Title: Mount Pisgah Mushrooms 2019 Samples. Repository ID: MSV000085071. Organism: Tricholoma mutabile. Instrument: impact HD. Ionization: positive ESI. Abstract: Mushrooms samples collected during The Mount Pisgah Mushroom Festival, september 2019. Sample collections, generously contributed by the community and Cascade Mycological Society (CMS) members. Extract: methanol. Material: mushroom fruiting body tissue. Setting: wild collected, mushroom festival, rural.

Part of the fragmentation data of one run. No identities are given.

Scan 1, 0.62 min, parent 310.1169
87.0019, 18 | 91.0256, 16 | 96.9997, 13 | 103.0252, 14 | 105.0429, 29 | 107.0211, 11 | 112.0124, 29 | 116.0442, 13 | 120.0547, 100 | 129.0466, 10 | 130.0384, 21 | 131.0266, 10 | 132.0559, 90 | 134.0718, 16 | 144.0580, 27 | 150.0674, 8 | 155.0601, 10 | 156.0583, 15 | 158.0740, 11 | 161.0456, 26 | 162.0702, 19 | 166.0655, 13 | 171.0571, 12 | 174.0667, 11 | 198.0736, 15 | 202.0653, 10 | 213.1081, 15 | 219.1337, 15 | 228.0813, 9 | 246.0961, 45 | 246.1457, 10 | 264.1067, 79 | 264.1533, 9 | 265.1131, 10 | 292.1061, 42 | 293.1063, 10

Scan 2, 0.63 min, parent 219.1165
60.0120, 9 | 67.0202, 3 | 69.9967, 5 | 85.0364, 2 | 86.0666, 100 | 87.0680, 2 | 90.0255, 7 | 95.0195, 6 | 96.0530, 3 | 97.9952, 9 | 113.0331, 2 | 116.0080, 3 | 124.0497, 22 | 125.0522, 3 | 128.0800, 5 | 132.0770, 38 | 142.0616, 6 | 172.0765, 2 | 173.1085, 18 | 184.0760, 4 | 202.0870, 4

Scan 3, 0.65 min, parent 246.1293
69.0369, 4 | 69.9972, 6 | 79.9820, 2 | 84.0502, 3 | 85.0103, 5 | 86.0669, 21 | 87.0255, 9 | 96.0514, 4 | 97.9951, 17 | 98.0171, 3 | 109.9961, 59 | 111.0003, 3 | 113.0804, 49 | 120.0557, 4 | 124.0153, 12 | 132.0790, 2 | 133.0062, 2 | 137.0353, 3 | 138.0663, 3 | 141.0782, 100 | 142.0826, 6 | 155.0936, 8 | 156.0786, 3 | 166.0650, 48 | 167.0677, 3 | 169.0747, 7 | 183.0937, 3 | 187.0876, 11 | 212.0730, 10

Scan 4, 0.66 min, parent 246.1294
69.0383, 7 | 69.9964, 5 | 84.0519, 4 | 85.0092, 7 | 86.0664, 16 | 87.0257, 10 | 96.0519, 2 | 97.9951, 14 | 109.9964, 57 | 110.0433, 3 | 111.0011, 3 | 113.0802, 56 | 114.0856, 4 | 116.0442, 5 | 120.0563, 3 | 124.0140, 12 | 129.0767, 3 | 132.0761, 6 | 138.0665, 5 | 141.0782, 100 | 142.0816, 10 | 155.0962, 12 | 166.0645, 56 | 167.0685, 5 | 169.0721, 3 | 183.0931, 3 | 187.0882, 9 | 212.0741, 12

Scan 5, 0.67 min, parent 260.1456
70.0317, 2 | 83.0299, 48 | 84.0146, 100 | 84.0510, 3 | 84.9991, 3 | 85.0174, 3 | 86.0664, 67 | 87.0704, 5 | 96.0163, 2 | 101.0432, 9 | 102.0276, 2 | 104.0792, 5 | 113.0434, 3 | 124.9744, 4 | 127.9775, 6 | 128.0459, 3 | 129.0403, 11 | 129.0770, 2 | 130.0397, 2 | 132.0771, 63 | 133.0817, 5 | 139.9771, 2 | 142.0243, 2 | 143.0953, 3 | 145.9917, 3 | 152.0847, 9 | 163.9990, 2 | 184.0542, 4 | 196.1252, 32 | 197.1089, 39 | 198.0907, 4 | 198.1136, 7 | 214.1274, 6 | 242.1344, 55 | 243.1208, 6 | 243.1362, 8

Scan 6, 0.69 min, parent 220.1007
69.9985, 3 | 72.9965, 2 | 86.0667, 20 | 90.0250, 11 | 93.0405, 4 | 95.0196, 4 | 96.0527, 5 | 97.9944, 12 | 103.0264, 22 | 105.0191, 2 | 110.0410, 2 | 113.0327, 2 | 116.0075, 3 | 120.0546, 100 | 121.0580, 2 | 124.0502, 23 | 125.0524, 3 | 132.0778, 8 | 142.0630, 9 | 166.0662, 2 | 173.1077, 4 | 184.0761, 5 | 202.0871, 5

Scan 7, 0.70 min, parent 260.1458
70.0328, 5 | 83.0296, 34 | 84.0140, 100 | 84.0521, 11 | 85.0182, 5 | 86.0667, 83 | 87.0694, 3 | 101.0414, 13 | 110.0451, 8 | 120.0518, 5 | 124.9740, 6 | 127.9761, 3 | 128.0458, 11 | 129.0420, 4 | 130.0262, 8 | 132.0767, 37 | 133.0820, 7 | 136.0366, 4 | 140.0477, 5 | 141.0410, 7 | 142.0260, 3 | 143.0932, 10 | 145.0475, 3 | 152.0876, 4 | 155.9774, 5 | 158.0602, 3 | 170.9758, 5 | 184.0507, 3 | 196.1248, 24 | 197.1091, 28 | 198.0943, 4 | 214.1223, 7 | 228.0432, 3 | 242.1337, 45 | 243.1145, 3 | 243.1393, 4

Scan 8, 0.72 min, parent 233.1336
74.0290, 100 | 84.0143, 4 | 84.0517, 4 | 84.9985, 53 | 86.0307, 2 | 86.0666, 93 | 87.0725, 3 | 91.0250, 4 | 98.0685, 3 | 98.9472, 3 | 101.0425, 5 | 103.0120, 3 | 103.0266, 13 | 105.0430, 4 | 110.0439, 6 | 117.0450, 5 | 119.0593, 3 | 120.0545, 34 | 126.1007, 3 | 128.9624, 3 | 129.0780, 3 | 131.0604, 2 | 132.0771, 35 | 133.0782, 5 | 141.0797, 4 | 142.0995, 13 | 143.0953, 4 | 144.0791, 3 | 145.0777, 6 | 152.0825, 3 | 159.0578, 6 | 169.1120, 8 | 173.0602, 5 | 187.1250, 22 | 215.1258, 3 | 233.1370, 6

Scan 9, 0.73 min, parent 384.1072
136.0377, 13 | 148.0385, 2 | 162.0555, 22 | 188.0366, 14 | 192.0323, 14 | 206.0487, 11 | 234.0462, 17 | 252.0574, 100 | 253.0606, 10 | 384.1064, 3

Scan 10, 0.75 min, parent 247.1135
69.0416, 6 | 69.9974, 12 | 70.0337, 4 | 84.0509, 9 | 85.0096, 5 | 86.0666, 80 | 87.0257, 4 | 88.0097, 46 | 97.9950, 20 | 99.0264, 6 | 100.0112, 4 | 103.0265, 5 | 104.0226, 4 | 105.0420, 4 | 109.9969, 36 | 110.0426, 14 | 113.0805, 51 | 114.0275, 6 | 114.0819, 6 | 116.0434, 14 | 120.0545, 5 | 124.0139, 9 | 130.0394, 5 | 132.0776, 30 | 138.0701, 4 | 141.0778, 100 | 142.0809, 4 | 156.0796, 24 | 166.0640, 36 | 183.0927, 8 | 184.0767, 11 | 187.0879, 9 | 199.0897, 5 | 201.1059, 12 | 205.0175, 4 | 212.0743, 8

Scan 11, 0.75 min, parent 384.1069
120.0553, 9 | 136.0370, 13 | 162.0554, 22 | 188.0367, 13 | 192.0321, 14 | 198.0725, 5 | 202.0686, 2 | 206.0489, 10 | 234.0454, 19 | 246.0986, 2 | 252.0577, 100 | 253.0613, 8 | 264.1080, 5 | 297.1320, 4 | 301.1079, 8 | 331.1182, 3 | 349.1304, 3 | 384.1052, 3

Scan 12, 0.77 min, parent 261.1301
84.0141, 100 | 85.0185, 6 | 86.0666, 50 | 87.0694, 2 | 102.0271, 17 | 132.0775, 36 | 141.0421, 3 | 197.1088, 30 | 243.1172, 2

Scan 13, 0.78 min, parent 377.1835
84.0511, 4 | 114.0645, 3 | 116.0444, 11 | 150.0673, 14 | 154.0645, 2 | 156.0790, 2 | 180.0813, 7 | 184.0763, 4 | 194.0616, 3 | 198.0933, 18 | 199.0996, 7 | 215.1210, 9 | 216.1054, 100 | 217.1092, 7 | 218.1120, 2 | 234.1173, 5 | 242.0847, 4 | 293.1364, 34 | 294.1391, 5 | 297.1326, 3 | 323.1482, 3 | 341.1604, 28 | 342.1621, 3 | 359.1712, 8

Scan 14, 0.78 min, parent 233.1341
69.0373, 3 | 72.0486, 5 | 74.0280, 7 | 84.0524, 3 | 84.9985, 100 | 85.9981, 3 | 86.0664, 38 | 87.0710, 4 | 91.0249, 3 | 103.0262, 4 | 105.0438, 3 | 109.0735, 2 | 110.0429, 2 | 117.0426, 2 | 119.0627, 2 | 120.0547, 5 | 129.0488, 2 | 131.0602, 3 | 132.0760, 5 | 133.0549, 2 | 133.0797, 3 | 135.0149, 2 | 137.0381, 2 | 143.0600, 3 | 144.0779, 13 | 145.0433, 3 | 145.0786, 6 | 149.0343, 3 | 159.0581, 4 | 159.0969, 2 | 163.0535, 3 | 173.0597, 7 | 187.1275, 6 | 215.1240, 2

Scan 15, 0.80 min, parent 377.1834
84.0501, 3 | 114.0643, 2 | 116.0441, 7 | 126.0672, 2 | 129.0773, 2 | 150.0684, 18 | 151.0726, 3 | 180.0811, 7 | 184.0770, 4 | 194.0616, 3 | 198.0930, 19 | 199.0976, 4 | 215.1214, 7 | 216.1057, 100 | 217.1090, 11 | 234.1184, 4 | 242.0862, 5 | 293.1366, 39 | 294.1406, 5 | 323.1502, 5 | 341.1614, 30 | 342.1614, 3 | 359.1727, 8

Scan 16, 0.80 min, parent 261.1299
84.0145, 100 | 84.9989, 7 | 86.0665, 68 | 87.0713, 4 | 91.0265, 4 | 102.0282, 24 | 103.0308, 3 | 104.0807, 2 | 105.0416, 3 | 110.0427, 7 | 112.0469, 3 | 113.0467, 3 | 115.0614, 3 | 120.0532, 5 | 128.0462, 3 | 129.0381, 5 | 130.0394, 4 | 132.0768, 36 | 133.0801, 3 | 140.0472, 13 | 141.0454, 3 | 152.0853, 6 | 154.0654, 4 | 154.0991, 3 | 156.0696, 2 | 158.0578, 4 | 167.0634, 3 | 181.0874, 3 | 197.1091, 28 | 198.1163, 4 | 209.1108, 3 | 214.1243, 9 | 225.1077, 2 | 236.9264, 2

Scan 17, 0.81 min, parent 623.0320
269.9214, 4 | 331.9435, 10 | 351.9496, 7 | 353.9464, 5 | 393.9623, 18 | 413.9717, 11 | 415.9659, 9 | 455.9829, 16 | 457.9779, 5 | 475.9898, 16 | 477.9848, 31 | 540.0037, 90 | 541.0056, 10 | 558.0146, 26 | 623.0314, 100

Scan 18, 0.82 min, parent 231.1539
69.0381, 11 | 70.0339, 7 | 72.0478, 3 | 84.0505, 3 | 84.9986, 17 | 86.0666, 100 | 87.0703, 6 | 110.0437, 2 | 116.0435, 8

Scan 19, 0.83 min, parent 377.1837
70.0323, 3 | 84.0517, 3 | 110.0413, 2 | 112.0106, 3 | 114.0663, 2 | 116.0447, 8 | 120.0550, 2 | 129.0781, 4 | 136.0517, 3 | 138.0334, 2 | 138.0687, 3 | 150.0684, 16 | 152.0833, 4 | 154.0633, 3 | 180.0818, 9 | 184.0759, 4 | 194.0635, 2 | 198.0566, 2 | 198.0941, 21 | 199.0993, 7 | 215.1211, 8 | 216.1054, 100 | 217.1100, 9 | 234.1158, 4 | 242.0860, 6 | 293.1365, 34 | 294.1422, 3 | 323.1475, 3 | 341.1602, 30 | 342.1629, 5 | 359.1736, 9

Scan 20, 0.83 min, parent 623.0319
289.9319, 5 | 331.9444, 7 | 351.9517, 6 | 393.9641, 16 | 413.9704, 9 | 415.9659, 10 | 455.9841, 14 | 457.9765, 4 | 475.9893, 16 | 477.9856, 29 | 540.0038, 86 | 541.0062, 9 | 558.0145, 23 | 623.0316, 100

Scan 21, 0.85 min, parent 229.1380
69.0374, 6 | 70.0330, 100 | 71.0360, 4 | 84.0504, 2 | 84.9989, 4 | 86.0666, 54 | 87.0683, 2 | 116.0443, 60 | 117.0467, 2 | 229.1388, 4

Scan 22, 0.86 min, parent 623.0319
289.9301, 5 | 331.9434, 11 | 351.9496, 6 | 393.9630, 15 | 413.9702, 11 | 415.9670, 11 | 455.9796, 15 | 457.9774, 5 | 475.9869, 18 | 477.9843, 33 | 540.0034, 82 | 541.0057, 9 | 558.0139, 26 | 623.0316, 100

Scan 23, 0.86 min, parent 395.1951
86.0664, 15 | 96.0156, 5 | 120.0545, 4 | 127.0134, 3 | 128.0814, 6 | 132.0770, 4 | 138.0303, 6 | 144.0434, 3 | 164.0854, 31 | 168.0799, 7 | 170.0966, 5 | 184.0408, 4 | 186.0933, 7 | 194.0982, 12 | 196.0780, 9 | 196.1142, 22 | 197.1164, 3 | 198.0932, 7 | 212.1101, 36 | 213.1145, 4 | 230.1218, 100 | 231.1253, 12 | 231.1530, 9 | 244.1024, 10 | 248.1354, 4 | 262.1149, 3 | 263.1607, 6 | 309.1684, 62 | 310.1716, 12 | 311.1480, 13 | 311.1814, 6 | 315.1237, 3 | 339.1819, 17 | 357.1929, 28 | 358.1930, 5 | 375.2048, 8

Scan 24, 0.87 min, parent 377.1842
70.0306, 8 | 74.0286, 10 | 84.0500, 14 | 86.0674, 16 | 88.0102, 8 | 96.0172, 8 | 110.0427, 8 | 116.0443, 16 | 129.0403, 9 | 129.0766, 21 | 131.0539, 8 | 132.0764, 13 | 133.0376, 13 | 136.0504, 11 | 150.0680, 26 | 154.0639, 8 | 156.0570, 8 | 156.0794, 8 | 164.0862, 13 | 166.0619, 10 | 183.0923, 11 | 184.0792, 10 | 194.0703, 11 | 198.0918, 18 | 199.1012, 11 | 212.1094, 16 | 216.1050, 100 | 217.1089, 12 | 230.1200, 17 | 233.1338, 8 | 258.1270, 8 | 272.1447, 10 | 293.1380, 45 | 294.1361, 9 | 323.1485, 9 | 341.1617, 27

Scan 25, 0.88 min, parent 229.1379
69.0379, 6 | 70.0332, 100 | 71.0357, 2 | 86.0665, 54 | 110.0431, 2 | 116.0440, 87 | 117.0476, 3 | 229.1367, 5

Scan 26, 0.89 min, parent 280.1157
84.0493, 6 | 87.0249, 7 | 91.0252, 54 | 92.0299, 3 | 93.0397, 4 | 103.0256, 21 | 104.0292, 6 | 105.0424, 10 | 107.0220, 14 | 110.0433, 7 | 120.0546, 98 | 121.0580, 9 | 129.0453, 8 | 130.0402, 16 | 131.0233, 8 | 136.0502, 4 | 144.0572, 11 | 145.0448, 3 | 147.0684, 13 | 149.0374, 8 | 154.0413, 6 | 157.0425, 20 | 166.0626, 11 | 172.0545, 33 | 173.0582, 4 | 175.0658, 99 | 176.0707, 9 | 177.0797, 8 | 182.0395, 47 | 183.0446, 6 | 195.0923, 4 | 200.0518, 100 | 201.0552, 12 | 203.0621, 4 | 221.0748, 11 | 246.0596, 16

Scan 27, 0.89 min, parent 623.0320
289.9308, 5 | 331.9423, 8 | 351.9501, 4 | 373.9582, 4 | 393.9634, 15 | 413.9689, 9 | 415.9659, 10 | 455.9810, 17 | 457.9790, 5 | 475.9896, 15 | 477.9846, 29 | 478.9845, 4 | 540.0040, 75 | 541.0054, 9 | 558.0132, 24 | 623.0315, 100

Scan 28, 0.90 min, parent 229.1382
69.0379, 7 | 70.0331, 42 | 72.0490, 39 | 84.0499, 4 | 86.0664, 78 | 87.0703, 2 | 116.0442, 100 | 117.0477, 4 | 132.0781, 3

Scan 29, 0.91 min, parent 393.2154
86.0668, 11 | 96.0149, 6 | 128.0820, 6 | 144.0414, 5 | 150.0684, 13 | 154.0631, 5 | 161.0464, 4 | 164.0854, 58 | 165.0889, 7 | 168.0805, 7 | 180.0822, 6 | 182.0973, 12 | 194.0989, 9 | 196.0773, 10 | 196.1141, 13 | 198.0930, 15 | 210.0943, 5 | 212.1103, 30 | 213.1152, 5 | 216.1061, 29 | 217.1107, 4 | 230.1218, 100 | 231.1251, 10 | 231.1527, 14 | 244.1018, 7 | 248.1332, 5 | 263.1601, 10 | 307.1543, 18 | 308.1574, 4 | 309.1686, 87 | 310.1719, 18 | 311.1856, 5 | 339.1807, 14 | 355.1783, 10 | 357.1916, 31 | 375.2049, 6

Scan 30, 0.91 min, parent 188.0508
91.0249, 17 | 115.0275, 32 | 116.0337, 8 | 117.0327, 13 | 118.0387, 100 | 119.0408, 5 | 127.0287, 2 | 128.0241, 2 | 142.0412, 22 | 143.0491, 67 | 144.0563, 22 | 145.0590, 2 | 146.0360, 32 | 147.0390, 4 | 155.0385, 4 | 170.0390, 11

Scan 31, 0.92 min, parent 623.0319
269.9238, 4 | 289.9315, 5 | 290.9133, 4 | 331.9421, 8 | 351.9525, 5 | 393.9630, 16 | 413.9685, 9 | 415.9667, 9 | 455.9813, 17 | 457.9771, 4 | 475.9911, 16 | 477.9851, 31 | 540.0032, 79 | 541.0033, 9 | 558.0150, 26 | 623.0312, 100

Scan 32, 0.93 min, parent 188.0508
91.0249, 18 | 115.0275, 38 | 116.0329, 5 | 117.0323, 14 | 118.0389, 100 | 119.0422, 7 | 127.0277, 3 | 141.0322, 2 | 142.0414, 23 | 143.0491, 72 | 144.0559, 28 | 145.0610, 2 | 146.0368, 28 | 147.0412, 3 | 155.0383, 4 | 170.0391, 10

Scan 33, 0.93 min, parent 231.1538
69.0375, 4 | 70.0330, 24 | 72.0490, 32 | 84.0129, 3 | 84.0510, 3 | 86.0667, 100 | 87.0691, 4 | 91.0244, 2 | 116.0440, 87 | 117.0456, 6 | 118.0604, 4

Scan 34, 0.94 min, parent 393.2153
86.0663, 7 | 96.0161, 3 | 116.0440, 6 | 128.0818, 4 | 150.0678, 13 | 154.0631, 3 | 164.0850, 22 | 168.0792, 3 | 180.0820, 5 | 182.0975, 9 | 194.0611, 3 | 194.0980, 6 | 196.0771, 3 | 196.1138, 4 | 198.0925, 9 | 210.0936, 3 | 212.1105, 19 | 216.1057, 24 | 217.1089, 3 | 229.1382, 4 | 230.1217, 100 | 231.1244, 13 | 231.1541, 6 | 242.0863, 4 | 248.1342, 6 | 263.1596, 6 | 307.1536, 22 | 308.1579, 4 | 309.1690, 41 | 310.1721, 8 | 339.1788, 6 | 355.1758, 23 | 356.1798, 4 | 357.1920, 15 | 373.1870, 5 | 375.2053, 4

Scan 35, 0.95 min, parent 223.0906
80.0198, 3 | 84.0516, 3 | 103.0255, 6 | 105.0436, 3 | 107.0322, 28 | 108.0406, 50 | 109.0412, 3 | 110.0436, 3 | 116.0444, 3 | 120.0543, 100 | 121.0243, 2 | 121.0564, 7 | 127.0613, 2 | 130.0428, 5 | 131.0244, 3 | 143.0557, 3 | 158.0483, 2 | 159.0571, 5 | 168.0334, 2 | 169.0407, 6 | 170.0450, 4 | 180.0549, 2 | 185.0625, 54 | 186.0696, 82 | 187.0736, 5 | 197.0819, 2 | 221.0410, 13

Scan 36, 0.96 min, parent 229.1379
70.0329, 34 | 72.0493, 6 | 86.0665, 54 | 116.0443, 100 | 117.0470, 4

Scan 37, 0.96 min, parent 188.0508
82.0364, 5 | 91.0245, 25 | 115.0272, 40 | 116.0312, 13 | 117.0305, 24 | 118.0385, 100 | 119.0425, 12 | 120.0560, 5 | 124.9973, 5 | 129.0303, 4 | 142.0413, 14 | 143.0490, 68 | 144.0550, 30 | 145.0432, 3 | 146.0363, 38 | 147.0404, 3 | 155.0363, 4 | 170.0374, 7 | 188.0531, 3

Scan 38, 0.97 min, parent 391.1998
86.0670, 3 | 116.0441, 6 | 128.0826, 4 | 150.0680, 12 | 164.0852, 12 | 168.0791, 2 | 170.0961, 2 | 180.0823, 2 | 182.0965, 3 | 184.0770, 4 | 194.0983, 5 | 196.0784, 4 | 196.1124, 5 | 198.0932, 4 | 210.0947, 2 | 212.1100, 21 | 213.1148, 3 | 216.1051, 10 | 229.1364, 4 | 230.1221, 100 | 231.1256, 13 | 242.0859, 3 | 248.1340, 5 | 263.1613, 2 | 307.1529, 24 | 308.1564, 3 | 309.1692, 24 | 337.1670, 2 | 339.1840, 3 | 355.1764, 26 | 356.1795, 3 | 357.1907, 6 | 373.1880, 5

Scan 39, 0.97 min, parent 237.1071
103.0263, 8 | 105.0421, 3 | 107.0220, 3 | 120.0547, 100 | 121.0576, 5 | 130.0416, 6 | 131.0252, 3 | 132.0566, 12 | 158.0368, 3 | 166.0650, 12 | 192.0822, 3

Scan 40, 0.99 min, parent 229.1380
70.0330, 28 | 86.0666, 41 | 87.0694, 2 | 116.0441, 100 | 117.0472, 3
